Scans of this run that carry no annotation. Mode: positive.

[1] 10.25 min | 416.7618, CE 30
[51.8464, 83],[88.1117, 100],[161.4961, 78],[311.1474, 91]

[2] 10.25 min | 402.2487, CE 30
[58.5248, 83],[60.0150, 76],[66.5538, 81],[77.2309, 87],[87.3577, 91],[96.6302, 75],[120.2801, 82],[123.7323, 84],[125.7703, 100],[168.7366, 90],[227.9044, 97],[240.9915, 89]

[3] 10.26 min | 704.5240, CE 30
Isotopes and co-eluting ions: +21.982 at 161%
[93.0700, 30],[96.8814, 27],[140.0534, 27],[184.0733, 72],[185.0757, 29],[535.4695, 80],[562.5012, 32],[563.4963, 100],[680.4028, 30]

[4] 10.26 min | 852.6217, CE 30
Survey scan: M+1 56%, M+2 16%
[184.0733, 100],[794.5688, 6]

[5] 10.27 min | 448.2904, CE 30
[196.0363, 95],[277.9279, 100],[326.7762, 98],[403.9245, 91]

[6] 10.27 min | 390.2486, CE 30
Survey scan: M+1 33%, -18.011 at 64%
[68.5848, 12],[71.3388, 10],[80.5287, 14],[88.1322, 11],[94.2040, 14],[110.1835, 12],[144.8926, 13],[149.0229, 100],[188.7584, 13]

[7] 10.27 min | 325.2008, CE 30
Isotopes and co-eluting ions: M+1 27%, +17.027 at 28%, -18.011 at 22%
[67.5808, 100],[100.5683, 94],[105.6001, 82]

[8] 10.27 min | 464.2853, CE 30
[141.0112, 100],[308.2950, 91],[340.2608, 96],[403.4749, 94]

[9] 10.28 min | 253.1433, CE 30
[57.2576, 72],[115.1129, 100]

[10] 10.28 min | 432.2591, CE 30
[54.4350, 39],[55.7316, 43],[56.2728, 43],[76.9799, 40],[88.1117, 100],[157.0941, 38],[161.3880, 43],[185.5163, 44],[273.6658, 42],[314.5642, 42]

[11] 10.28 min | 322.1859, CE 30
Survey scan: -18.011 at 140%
[55.9414, 83],[94.0511, 97],[104.0482, 100],[110.9296, 92],[144.1688, 89],[258.0123, 98]

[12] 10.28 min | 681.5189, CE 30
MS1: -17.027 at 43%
[207.4358, 99],[279.2605, 100]

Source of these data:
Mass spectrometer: Thermo Orbitrap ID-X Tribrid
Run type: pooled QC
Method: positive mode lipidomics, C18
Run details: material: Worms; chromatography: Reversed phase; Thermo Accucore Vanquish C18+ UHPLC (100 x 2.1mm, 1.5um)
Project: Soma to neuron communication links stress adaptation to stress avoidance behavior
